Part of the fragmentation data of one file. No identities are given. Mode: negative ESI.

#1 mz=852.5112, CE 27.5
strong (>30%): 61.9883

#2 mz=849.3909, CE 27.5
strong (>30%): 135.0452
medium (5-30%): 107.0502 319.1548 363.1440
weak (<5%): 91.0553 136.0484 151.0397 162.0322

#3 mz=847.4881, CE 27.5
strong (>30%): 80.9652 847.4865
medium (5-30%): 61.9883 71.0138 78.9858 79.9573 94.9809 134.9757 148.9914 152.9863 164.9863 225.0073
weak (<5%): 73.0294 78.9588 82.9610 85.0295 87.0088 96.9601 97.0294 101.0243 106.9812 122.9758 125.0245 206.9970 226.0102 255.2327 537.2729

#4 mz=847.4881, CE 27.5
strong (>30%): 80.9652 847.4869
medium (5-30%): 71.0138 78.9859 79.9574 94.9809 122.9760 134.9759 148.9914 152.9863 164.9863 225.0074
weak (<5%): 61.9883 63.9625 70.0195 73.0294 82.9609 85.0294 87.0088 97.0295 101.0243 106.9808 125.0244 206.9965 255.2333 537.2729

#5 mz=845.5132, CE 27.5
strong (>30%): 61.9883
weak (<5%): 782.5191

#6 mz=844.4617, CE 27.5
strong (>30%): 61.9883 78.9591 116.9287 152.9958 826.4506 844.4542
medium (5-30%): 80.9652 96.9699 135.0454 159.0448 171.0063 175.0637 211.1327 219.0900 300.1601 318.1715 344.1865 362.1971 546.2119 590.2382 827.4514
weak (<5%): 71.0138 121.0297 160.0492 174.0552 454.1625 572.2249 782.4254

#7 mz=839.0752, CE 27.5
strong (>30%): 74.9910 95.9524 96.9601 408.0427
medium (5-30%): 79.9574 409.0464
weak (<5%): 80.9651 166.0329

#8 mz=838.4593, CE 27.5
strong (>30%): 61.9883

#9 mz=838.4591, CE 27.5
strong (>30%): 61.9883

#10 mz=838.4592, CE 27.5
strong (>30%): 61.9883

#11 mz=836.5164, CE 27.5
strong (>30%): 61.9883

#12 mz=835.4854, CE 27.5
strong (>30%): 61.9883 249.1860 289.1808
medium (5-30%): 59.0137 78.9590 116.9286 134.8947 250.1889 253.0925 255.2322 277.2170 290.1834
weak (<5%): 71.0140 89.0246 109.0659 111.0456 152.9961 185.1190 191.1446 211.1331 230.8107 235.0815 256.2365 307.1926 325.1854 509.2870 525.2715 606.6869

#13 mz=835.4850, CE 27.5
strong (>30%): 277.2170
medium (5-30%): 59.0138 217.1595 253.0926 261.1494 278.2205 279.1601
weak (<5%): 71.0137 89.0246 95.0501 97.0297 97.0658 101.0244 163.0764 163.1127 235.0823 243.1390

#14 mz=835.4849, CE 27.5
strong (>30%): 116.9286 134.8948 249.1859 289.1811
medium (5-30%): 59.0138 61.9883 99.9259 135.8946 245.1914 253.0925 307.1913
weak (<5%): 71.0138 78.9591 89.0245 117.9287 125.0973 152.9956 163.1128 191.1444 207.1032 209.1187 250.1902 255.2330 290.1847 308.1954

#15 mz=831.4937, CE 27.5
strong (>30%): 79.9574 80.9652 831.4932
medium (5-30%): 61.9883 71.0138 78.9859 94.9809 122.9758 134.9759 148.9920 152.9864 164.9864 225.0075
weak (<5%): 78.9591 85.0294 87.0088 96.9603 97.0296 101.0243 106.9807 125.0244 206.9964 255.2336 283.0503

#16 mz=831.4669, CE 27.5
strong (>30%): 61.9883 277.2171
medium (5-30%): 59.0138 68.9958 78.9591 88.9880 116.9285 152.9958 195.1023 235.0822 253.0920 255.2323 299.1860
weak (<5%): 71.0138 72.9926 96.9600 96.9694 101.0244 112.9856 183.1028 241.0112 278.2208 325.1836 397.1337 513.3047 631.0262 769.5323

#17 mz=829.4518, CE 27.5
strong (>30%): 61.9883
medium (5-30%): 88.9880 149.0241 171.1027 209.0453 249.1858 277.2169 307.1913 543.2841 829.4503
weak (<5%): 59.0139 68.9957 71.0140 78.9591 105.0349 113.0244 116.9288 133.0297 152.9960 177.0192 209.1180 325.2011 397.1347 775.4632

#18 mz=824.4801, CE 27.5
strong (>30%): 61.9883

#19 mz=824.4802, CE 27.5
strong (>30%): 61.9883

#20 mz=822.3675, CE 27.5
strong (>30%): 96.9601 573.2735 822.3659
medium (5-30%): 57.9756 61.9883 71.0138 79.9574 80.9652 138.9708 277.2175 501.2161 574.2764 602.3010 632.2565
weak (<5%): 78.9591 82.9609 87.0087 94.9808 95.9521 150.9705 517.2103 657.3432

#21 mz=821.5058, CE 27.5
strong (>30%): 61.9883 265.1806 277.2171
medium (5-30%): 59.0138 80.9652 235.0830 247.1710 253.0928 278.2209
weak (<5%): 71.0138 78.9590 89.0242 101.0245 125.0608 143.0716 161.0453 167.1077 266.1841

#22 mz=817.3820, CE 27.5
strong (>30%): 59.0138 61.9883 141.0170
medium (5-30%): 80.9651 277.2173 397.1346
weak (<5%): 71.0138 101.0248 359.2197 415.1467 419.1190 437.1280 469.0647

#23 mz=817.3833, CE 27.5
strong (>30%): 116.9286
medium (5-30%): 99.9258
weak (<5%): 117.9287

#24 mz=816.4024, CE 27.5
strong (>30%): 61.9883
weak (<5%): 80.9652

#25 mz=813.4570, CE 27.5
strong (>30%): 61.9883 68.9958 80.9651 112.9857
medium (5-30%): 71.0135 78.9591 79.9573 152.9960 214.0392 222.2837 249.1854 255.2332 277.2161 291.1969 309.2083 320.3230 536.0575 557.6144 795.3970

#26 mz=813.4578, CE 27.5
strong (>30%): 68.9957 112.9857
medium (5-30%): 61.9883 161.0244 699.4475
weak (<5%): 80.9651 133.0295 135.0453 700.4502

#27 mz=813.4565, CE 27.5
strong (>30%): 61.9883 68.9957 80.9652 112.9857
medium (5-30%): 78.9589 79.9575 94.9807 152.9962 223.1339 225.0074 241.0113 249.1859 255.2324 277.2177 309.2077 407.3973 699.4476 795.4100
weak (<5%): 290.3293 301.2982 308.8772 462.3661 626.3942

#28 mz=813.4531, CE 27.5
strong (>30%): 68.9957 112.9857
medium (5-30%): 61.9883 161.0246 699.4476
weak (<5%): 78.9591 80.9653 135.0453 277.2184

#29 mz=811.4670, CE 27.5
strong (>30%): 297.1527
medium (5-30%): 183.0120 249.1855 298.1562 343.2119
weak (<5%): 61.9883 253.0925 309.2076

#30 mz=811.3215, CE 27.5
strong (>30%): 116.9286
medium (5-30%): 99.9259
weak (<5%): 61.9883 117.0195 117.9288

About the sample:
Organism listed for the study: Adiantum capillus-veneris
Acquired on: Q Exactive
Data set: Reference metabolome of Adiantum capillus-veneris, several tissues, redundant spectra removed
